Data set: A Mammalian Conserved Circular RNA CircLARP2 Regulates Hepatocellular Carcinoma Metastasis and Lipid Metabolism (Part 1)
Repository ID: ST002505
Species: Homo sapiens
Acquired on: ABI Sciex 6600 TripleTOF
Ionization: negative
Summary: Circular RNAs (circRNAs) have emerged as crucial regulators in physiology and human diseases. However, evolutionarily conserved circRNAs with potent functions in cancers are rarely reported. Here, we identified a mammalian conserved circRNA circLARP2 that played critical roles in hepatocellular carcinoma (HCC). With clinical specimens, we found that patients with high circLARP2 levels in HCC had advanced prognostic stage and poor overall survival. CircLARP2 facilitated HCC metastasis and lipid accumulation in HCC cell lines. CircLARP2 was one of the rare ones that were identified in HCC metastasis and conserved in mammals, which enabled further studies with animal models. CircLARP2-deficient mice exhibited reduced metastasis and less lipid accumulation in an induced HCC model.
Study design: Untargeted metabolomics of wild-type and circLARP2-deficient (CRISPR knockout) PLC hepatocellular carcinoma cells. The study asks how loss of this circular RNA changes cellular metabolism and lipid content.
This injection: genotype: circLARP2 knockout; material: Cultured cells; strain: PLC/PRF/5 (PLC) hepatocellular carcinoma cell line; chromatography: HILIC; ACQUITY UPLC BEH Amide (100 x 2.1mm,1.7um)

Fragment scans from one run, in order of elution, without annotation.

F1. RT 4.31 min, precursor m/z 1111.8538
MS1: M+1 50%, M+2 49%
156.9900=19.9, 228.0603=8.0, 254.9659=8.0, 352.9403=19.9, 354.9388=11.9, 424.0170=25.8, 426.0216=15.9, 450.9169=36.0, 452.8973=8.0, 452.9153=41.3, 521.9944=45.0, 523.9964=25.7, 524.8556=8.0, 548.8651=8.0, 548.9047=22.5, 550.9014=30.0, 619.9696=83.2, 621.9760=83.7, 622.8208=15.9, 622.9681=8.0, 646.8518=11.9, 646.8625=19.8, 648.8761=22.4, 688.8052=8.0, 717.9305=38.0, 717.9606=47.1, 718.9324=8.0, 719.9274=100.0, 720.8023=15.9, 746.8600=15.9, 815.9018=31.2, 817.9259=46.9, 818.7700=11.9, 915.8713=19.9, 915.9266=11.9, 916.7476=11.9

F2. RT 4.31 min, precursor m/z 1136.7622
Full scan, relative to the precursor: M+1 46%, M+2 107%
156.9917=4.2, 254.9681=4.2, 352.9430=36.8, 424.0055=2.5, 450.9289=48.8, 451.9260=2.5, 523.9900=3.4, 548.8948=88.1, 619.9626=3.4, 621.9620=2.5, 644.8414=2.5, 646.8732=100.0, 647.8671=4.2, 717.9305=2.5, 719.9274=3.4, 744.8530=79.3, 745.8466=3.4, 745.8696=3.4, 842.8270=45.8, 940.7919=14.5, 1038.7726=3.4

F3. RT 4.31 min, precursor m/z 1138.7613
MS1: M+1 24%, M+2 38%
156.9882=10.8, 254.9726=3.8, 352.9403=29.7, 354.9362=7.8, 450.9199=35.0, 451.9200=2.6, 452.9123=17.9, 548.8981=47.0, 549.8762=2.6, 549.9125=3.8, 550.8948=38.5, 551.9012=2.6, 644.8306=2.6, 646.8696=61.0, 647.8743=5.1, 647.9065=2.6, 648.8690=100.0, 649.8536=2.6, 649.8823=2.6, 744.8415=55.5, 745.8312=3.8, 745.8696=2.6, 746.8447=60.6, 747.8280=2.6, 747.8472=2.6, 842.8270=15.6, 843.8309=2.6, 843.8513=3.8, 844.8230=36.7, 845.8321=2.6, 940.7661=2.6, 940.7833=3.8, 940.8177=2.6, 942.7971=8.3, 942.8488=3.8, 1038.7816=2.6

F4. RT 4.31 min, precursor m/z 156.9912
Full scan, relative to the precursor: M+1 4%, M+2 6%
59.0184=100.0

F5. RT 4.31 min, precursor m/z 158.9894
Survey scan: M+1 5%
59.0140=100.0, 61.0180=4.3

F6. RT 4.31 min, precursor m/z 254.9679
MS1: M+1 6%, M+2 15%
59.0140=100.0

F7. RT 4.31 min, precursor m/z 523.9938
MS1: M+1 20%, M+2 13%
59.0130=74.9, 130.0878=100.0, 131.0881=3.6, 132.9431=6.8, 156.9902=26.9, 158.9912=6.1, 228.0648=49.6, 230.0639=22.8

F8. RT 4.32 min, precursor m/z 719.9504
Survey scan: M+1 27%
59.0140=2.3, 130.0845=13.4, 132.9464=7.7, 156.9919=44.9, 158.9930=9.7, 228.0648=100.0, 229.0717=3.1, 230.0660=21.0, 254.9729=6.9, 256.9669=2.3, 326.0410=19.9, 328.0384=10.1, 328.9016=5.3, 352.9407=6.0, 354.9445=5.3, 424.0175=13.6, 426.0192=11.6, 463.9630=2.8

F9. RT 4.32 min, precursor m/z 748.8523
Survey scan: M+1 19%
59.0119=12.6, 130.0894=4.5, 156.9919=100.0, 157.9971=9.6, 158.9877=86.6, 159.9885=2.2, 228.0648=48.4, 229.0696=2.2, 230.0681=9.1, 254.9684=32.6, 255.9611=2.2, 256.9647=41.2, 258.9620=4.5, 258.9756=2.2, 294.9091=2.2, 326.0410=4.5, 328.0409=4.5, 328.8889=2.2, 352.9486=53.8, 353.9498=4.5, 353.9657=2.2, 354.9471=85.2, 355.9538=4.5, 356.9434=27.2, 392.8847=5.6, 394.8842=10.1, 424.0030=2.2, 424.0146=5.6, 424.0435=2.2, 425.9960=3.4, 426.0076=2.2, 450.9234=5.6, 452.9188=16.5, 454.9126=14.0, 490.8614=7.8, 492.8495=6.7

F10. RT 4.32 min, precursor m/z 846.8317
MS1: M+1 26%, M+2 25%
59.0130=3.7, 156.9902=100.0, 157.9918=4.6, 158.9948=35.2, 254.9639=24.1, 256.9669=21.2, 258.9778=2.7, 352.9460=65.7, 353.9419=3.7, 354.9445=77.0, 355.9459=4.6, 356.9380=19.8, 392.8763=2.7, 394.8618=2.7, 450.9204=19.4, 451.9116=2.7, 451.9325=2.7, 452.9188=56.0, 453.9121=3.7, 454.9215=26.6, 490.8551=6.4, 492.8589=8.9, 550.8922=7.7, 552.8992=7.9, 588.8275=4.6, 590.8238=9.2

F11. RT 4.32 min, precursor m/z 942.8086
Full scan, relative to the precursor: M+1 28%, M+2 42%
156.9902=46.7, 158.9877=10.2, 254.9707=14.6, 256.9647=5.8, 352.9460=91.3, 353.9498=5.9, 354.9445=56.8, 356.9460=2.1, 450.9174=100.0, 451.9205=4.3, 452.9158=80.8, 453.9301=2.1, 548.8986=38.2, 549.9032=2.1, 550.9020=53.6, 551.9117=2.1, 588.8376=6.6, 646.8811=9.6, 647.8821=2.1, 648.8732=19.1, 686.7939=2.1, 686.8160=3.8, 744.8461=2.1, 746.8570=2.6

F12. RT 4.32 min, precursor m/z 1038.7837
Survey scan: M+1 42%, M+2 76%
156.9884=19.6, 254.9662=8.2, 352.9460=50.2, 354.9471=6.1, 450.9234=96.7, 451.9056=2.5, 451.9265=4.6, 452.9098=7.2, 548.8920=100.0, 549.8933=4.1, 550.9020=6.3, 646.8704=79.9, 647.8821=3.2, 648.8625=2.5, 744.8538=32.7, 842.8320=7.0

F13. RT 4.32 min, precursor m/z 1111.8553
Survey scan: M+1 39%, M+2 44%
156.9902=42.0, 228.0648=15.3, 254.9662=10.2, 352.9407=71.8, 354.9392=15.3, 424.0146=25.5, 426.0163=15.3, 450.9204=100.0, 451.9116=10.2, 451.9355=15.3, 452.9128=20.4, 521.9918=61.5, 523.9874=20.4, 548.9052=77.2, 550.8889=15.3, 619.9878=63.5, 621.9521=25.5, 622.0012=10.2, 622.8250=15.3, 646.8882=66.0, 648.8840=20.4, 717.9388=41.6, 718.9445=10.2, 719.9432=67.6, 719.9696=50.1, 720.7767=15.3, 720.8031=15.3, 720.9502=10.2, 744.8231=10.2, 744.8461=20.4, 815.9268=47.7, 817.9268=50.1, 818.7910=25.5, 913.8961=15.3, 915.8723=20.4, 916.7656=15.3

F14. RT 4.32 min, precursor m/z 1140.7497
156.9902=12.3, 254.9729=8.2, 352.9301=12.3, 352.9460=16.4, 354.9445=26.4, 426.0163=8.2, 450.9234=20.4, 452.9128=63.6, 453.9271=8.2, 454.9215=8.2, 522.0175=8.2, 523.9841=8.2, 548.8888=51.0, 550.8823=83.8, 551.8820=8.2, 551.9018=12.3, 552.8892=30.4, 619.9668=8.2, 621.9696=16.4, 646.8882=44.8, 647.8893=8.2, 648.8804=100.0, 649.8651=8.2, 650.8756=47.3, 717.9576=8.2, 719.9696=8.2, 744.8384=12.3, 746.8531=73.4, 747.8326=12.3, 747.8672=12.3, 748.8513=36.6, 786.7874=8.2, 844.8157=16.3, 845.8248=8.2, 846.8264=47.2, 847.7998=8.2

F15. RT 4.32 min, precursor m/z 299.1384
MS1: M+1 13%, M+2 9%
59.0119=2.4, 130.0910=100.0

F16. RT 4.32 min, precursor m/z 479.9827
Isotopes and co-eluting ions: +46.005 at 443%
59.0151=12.2, 89.0226=84.8, 130.0878=100.0, 156.9954=12.2, 187.0009=44.3, 201.0179=4.1, 228.0627=4.1

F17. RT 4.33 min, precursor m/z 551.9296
59.0130=32.5, 60.0189=3.1, 89.0239=2.4, 156.9902=100.0, 157.9953=31.7, 158.9895=25.6, 159.9974=5.8, 256.9669=2.4

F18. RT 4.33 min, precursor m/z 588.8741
59.0119=24.4, 59.0173=4.9, 156.9919=100.0, 157.9953=17.6, 158.9895=20.4, 159.9761=2.4, 159.9939=4.9, 255.9746=2.4, 256.9579=4.9, 294.9018=35.7, 392.8707=12.2, 392.8930=4.9

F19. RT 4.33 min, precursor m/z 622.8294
59.0151=10.8, 130.0878=13.5, 131.0897=8.1, 132.9480=98.3, 156.9919=100.0, 157.9953=13.5, 158.9859=5.4, 228.0627=39.9, 229.0675=56.5, 230.0660=33.3, 230.9300=17.3, 231.0645=8.1, 254.9617=5.4, 255.9678=2.7, 257.9658=2.7, 258.0718=2.7, 294.8873=2.7, 294.8994=8.1, 326.0385=2.7, 327.0338=2.7, 327.0491=5.4, 328.8965=38.7, 383.0045=2.7, 426.8549=2.7

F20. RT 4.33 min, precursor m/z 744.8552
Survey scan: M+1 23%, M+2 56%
59.0140=2.8, 156.9919=100.0, 254.9662=27.6, 352.9460=90.2, 450.9204=12.9

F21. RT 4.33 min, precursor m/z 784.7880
156.9919=100.0, 157.9935=2.8, 254.9662=33.6, 294.8994=2.8, 352.9434=95.1, 392.8735=68.9, 450.9144=25.1, 490.8520=83.1, 491.8487=2.8, 588.8342=20.2

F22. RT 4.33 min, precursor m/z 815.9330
59.0130=2.2, 130.0894=12.7, 156.9919=33.0, 228.0606=97.2, 229.0739=3.0, 254.9684=20.7, 326.0385=36.1, 352.9434=30.4, 392.8847=7.6, 424.0146=100.0, 425.0134=2.2, 450.9114=14.1, 490.8427=3.7, 521.9854=29.8, 619.9703=3.0

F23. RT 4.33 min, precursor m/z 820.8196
130.0878=7.2, 130.0958=3.6, 132.9448=10.8, 132.9577=7.2, 134.9450=14.4, 156.9919=28.5, 157.9882=3.6, 158.9824=3.6, 228.0648=100.0, 229.0717=3.6, 230.0617=7.2, 230.9172=7.2, 232.9179=7.2, 254.9662=10.8, 256.9669=3.6, 326.0487=22.7, 327.0466=3.6, 328.9016=18.1, 330.8923=35.7, 331.0457=7.2, 331.9002=3.6, 352.9486=22.7, 354.9339=7.2, 354.9577=3.6, 356.9301=3.6, 392.8735=3.6, 424.0204=50.2, 425.0134=7.2, 426.8752=19.5, 428.8749=31.8, 450.9055=7.2, 466.8155=7.2, 521.9854=18.1, 524.8433=10.8, 524.8755=7.2, 526.8442=21.5

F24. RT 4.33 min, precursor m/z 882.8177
156.9919=2.4, 328.9016=2.4, 392.8707=22.5, 490.8520=66.8, 491.8799=3.3, 588.8342=100.0, 589.8439=3.3, 686.8049=33.5

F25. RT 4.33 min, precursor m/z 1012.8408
156.9866=15.0, 228.0648=20.0, 254.9707=15.0, 326.0487=25.0, 352.9434=37.0, 353.9287=10.0, 353.9525=15.0, 392.8875=20.0, 424.0117=45.3, 425.0163=25.0, 425.0395=10.0, 426.0076=15.0, 450.9174=25.0, 451.9086=10.0, 452.9158=20.0, 490.8427=53.2, 521.9918=56.3, 523.0004=73.3, 523.9777=20.0, 548.9052=25.0, 550.8922=15.0, 588.8206=62.1, 619.9703=42.2, 620.9783=100.0, 621.9626=25.0, 647.8714=10.0, 686.7939=10.0, 686.8086=10.0, 686.8528=5.0, 716.8361=10.0, 717.8861=5.0, 717.9464=20.0, 718.9369=37.0, 719.9507=20.0, 719.9922=15.0, 757.8683=10.0

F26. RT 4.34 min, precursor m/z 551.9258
59.0129=25.4, 60.0177=3.8, 156.9917=100.0, 157.9951=51.4, 158.9928=38.0, 159.9669=2.2, 159.9989=8.1, 254.9680=3.3, 255.9720=4.5, 256.9666=3.4, 258.0692=2.0

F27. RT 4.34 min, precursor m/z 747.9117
59.0129=4.1, 156.9899=100.0, 157.9915=29.4, 158.9892=25.8, 159.9901=5.1, 254.9658=28.7, 255.9675=9.5, 256.9666=18.3, 257.9654=2.2, 258.0737=3.4, 352.9455=27.6, 353.9467=25.4, 354.9440=37.2, 355.9427=12.1, 356.9402=4.6, 392.8813=6.8, 393.8818=2.8, 394.8780=2.7, 450.9227=5.1, 451.9199=4.4, 452.9121=6.1, 453.9204=6.4, 490.8575=3.1, 491.8636=4.2

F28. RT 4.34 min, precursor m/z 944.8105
59.0140=3.7, 156.9899=78.8, 157.9898=6.1, 158.9910=19.3, 187.0045=2.5, 254.9635=26.6, 255.9697=6.1, 256.9666=12.0, 352.9507=58.0, 353.8383=2.5, 353.9414=12.0, 354.9413=70.9, 355.9321=4.9, 356.9402=15.2, 450.9167=60.6, 451.9229=6.1, 452.9211=100.0, 453.9174=6.1, 454.9119=23.5, 490.8638=4.9, 492.8707=3.7, 548.9077=19.0, 550.8946=45.9, 551.8943=7.1, 552.9016=30.2, 588.8300=8.4, 590.8434=19.2, 646.8765=3.7, 648.8580=7.4, 648.8794=13.9, 648.9188=4.9, 649.8856=3.7, 650.8818=14.7, 686.8149=3.7, 688.8049=17.4, 748.8463=4.9

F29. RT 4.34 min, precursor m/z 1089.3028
156.9899=77.3, 158.9857=10.3, 254.9658=15.4, 254.9815=10.3, 352.9428=79.8, 353.9467=10.3, 354.9360=20.5, 356.9375=10.3, 450.9108=75.4, 450.9317=58.3, 451.9258=20.5, 452.9241=100.0, 454.9269=10.3, 548.8945=33.0, 549.8958=10.3, 550.8847=20.5, 550.9243=10.3, 552.8884=15.4, 646.8765=55.3, 647.8704=15.4, 647.8990=10.3, 648.8615=25.6, 649.8713=10.3, 650.8531=15.4, 650.8890=10.3, 744.8412=20.5, 746.8405=20.5, 795.8774=15.4, 842.8104=20.5, 842.8471=25.6, 843.8346=15.4, 844.8308=20.5, 844.8635=20.5, 940.7958=15.4, 942.8096=20.5, 1041.8358=15.4

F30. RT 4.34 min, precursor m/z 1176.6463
156.9952=2.7, 352.9402=2.7, 450.9227=2.7, 588.8300=6.9, 686.8113=9.9, 784.7971=39.5, 822.7510=3.7, 882.7562=100.0, 883.7626=4.6, 918.7181=2.7, 918.7862=2.7, 920.7379=2.7, 980.7370=32.3, 1018.7214=2.7, 1018.7529=2.7

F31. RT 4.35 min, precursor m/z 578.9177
59.0172=2.0, 89.0251=62.3, 156.9934=24.1, 186.9987=100.0, 284.9819=3.7

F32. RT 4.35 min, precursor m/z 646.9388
59.0140=5.2, 156.9899=100.0, 254.9703=12.6, 352.9428=8.0

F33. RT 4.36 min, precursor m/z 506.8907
59.0106=27.3, 71.0116=5.5, 130.0793=10.9, 131.0925=10.9, 141.0149=5.5, 141.0266=5.5, 142.0229=5.5, 156.9861=100.0, 164.0677=5.5, 212.0869=10.9, 213.0190=5.5, 213.0990=16.4, 214.0868=5.5, 228.0577=10.9, 229.1349=5.5, 301.0691=5.5, 345.0673=10.9

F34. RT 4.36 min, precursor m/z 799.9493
59.0117=25.0, 130.0826=25.0, 131.0925=25.0, 141.0182=50.0, 156.9897=75.0, 156.9985=25.0, 212.0849=50.0, 212.1053=50.0, 228.0684=100.0, 229.0647=25.0, 254.9654=50.0, 310.0710=75.0, 326.0274=50.0, 336.9768=50.0, 408.0530=75.0, 424.0220=25.0, 432.8227=25.0, 506.0146=50.0, 506.7355=25.0, 560.7956=25.0, 603.8546=25.0, 603.9996=25.0, 756.4006=25.0

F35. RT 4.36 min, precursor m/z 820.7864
59.0149=6.9, 130.0809=6.9, 132.9460=27.7, 134.9413=20.8, 156.9897=34.6, 157.9895=6.9, 158.9854=6.9, 159.9649=6.9, 212.0971=13.9, 228.0577=20.8, 228.0662=13.9, 229.0625=13.9, 230.0695=13.9, 230.9229=13.9, 254.9676=13.9, 258.0756=13.9, 328.9057=96.0, 330.9016=100.0, 331.0242=13.9, 352.9475=20.8, 354.9434=13.9, 426.8739=61.4, 427.0277=13.9, 428.8794=68.0, 429.0132=13.9, 466.8080=20.8, 466.9840=13.9, 524.8448=27.7, 524.9962=13.9, 526.8104=13.9, 526.8394=20.8, 562.8039=20.8, 564.7790=20.8, 564.9260=20.8, 624.8024=20.8, 662.9019=13.9

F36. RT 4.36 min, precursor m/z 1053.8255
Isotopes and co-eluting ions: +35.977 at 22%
132.9444=5.4, 156.9826=10.7, 156.9932=10.7, 228.0641=5.4, 428.8590=10.7, 563.9278=10.7, 564.9293=10.7, 588.8222=10.7, 590.8288=10.7, 644.8151=10.7, 659.8989=26.9, 661.9038=56.8, 661.9183=16.1, 686.7955=10.7, 688.7928=26.9, 688.8149=10.7, 715.8900=10.7, 757.8815=28.9, 758.8875=10.7, 759.8749=100.0, 760.7661=16.1, 760.8630=10.7, 760.8940=10.7, 786.7692=16.1, 813.8385=16.1, 855.8639=21.5, 857.8176=26.6, 857.8547=70.6, 858.7068=10.7, 858.8715=21.5, 911.8045=16.1, 911.8384=10.7, 955.8047=21.5, 955.8308=16.1, 955.8481=10.7, 955.8786=10.7

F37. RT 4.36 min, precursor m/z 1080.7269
156.9844=8.3, 228.0641=4.2, 352.9423=12.5, 392.8640=4.2, 461.2507=4.2, 490.8412=8.3, 492.8418=4.2, 588.8018=4.2, 588.8256=12.5, 590.8015=4.2, 590.8425=20.9, 590.8903=4.2, 644.7866=8.3, 659.9098=8.3, 661.8821=4.2, 661.9038=4.2, 686.8102=43.7, 687.8085=8.3, 688.8075=73.1, 689.8110=4.2, 689.8331=4.2, 742.7553=12.5, 742.7859=12.5, 757.8660=4.2, 784.3117=4.2, 784.7840=29.2, 784.8116=16.7, 785.7842=8.3, 786.7889=100.0, 787.7824=8.3, 840.7502=20.9, 882.7547=16.7, 882.8007=16.7, 884.7222=33.4, 884.7807=67.4, 938.7310=8.3

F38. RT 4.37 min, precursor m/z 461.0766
59.0128=4.6, 61.9909=4.6, 71.0104=4.6, 74.0257=4.6, 89.0250=7.0, 91.0516=2.4, 114.0273=2.4, 130.0906=9.1, 137.0700=2.4, 146.0464=4.6, 147.0466=4.6, 164.0695=13.5, 164.9581=4.6, 165.0790=17.6, 170.0462=2.4, 175.0834=4.6, 192.0569=4.6, 192.0705=4.6, 212.1135=2.4, 229.1412=29.6, 230.0099=2.4, 230.1314=2.4, 230.1463=4.6, 252.9993=2.4, 255.1113=4.6, 265.0635=7.0, 271.0378=4.6, 271.0540=4.6, 301.0739=19.8, 311.0813=9.1, 343.0708=4.6, 345.0647=100.0, 346.0625=4.6, 383.0886=4.6, 389.0521=9.1, 389.0660=4.6

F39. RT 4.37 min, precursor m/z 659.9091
59.0160=3.9, 130.0890=35.6, 131.0942=2.1, 156.9914=28.3, 171.0206=2.1, 196.9224=2.1, 212.0869=2.1, 228.0641=100.0, 229.0583=2.1, 229.1306=2.1, 230.0632=3.9, 283.1627=3.9, 294.9057=29.1, 322.9318=6.0, 343.9823=2.1, 345.0595=3.9, 345.0725=7.9, 365.9769=38.5, 366.0952=2.1, 366.9830=2.1, 367.0987=2.1, 392.8751=25.3, 393.1453=3.9, 420.8971=2.1, 461.0727=2.1, 462.0840=3.9, 463.9495=74.1, 464.0857=2.1, 464.9609=3.9, 561.9175=3.9

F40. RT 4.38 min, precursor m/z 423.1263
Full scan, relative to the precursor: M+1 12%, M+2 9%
59.0128=7.3, 89.0264=2.5, 130.0906=100.0, 228.0621=9.2, 229.1371=4.2
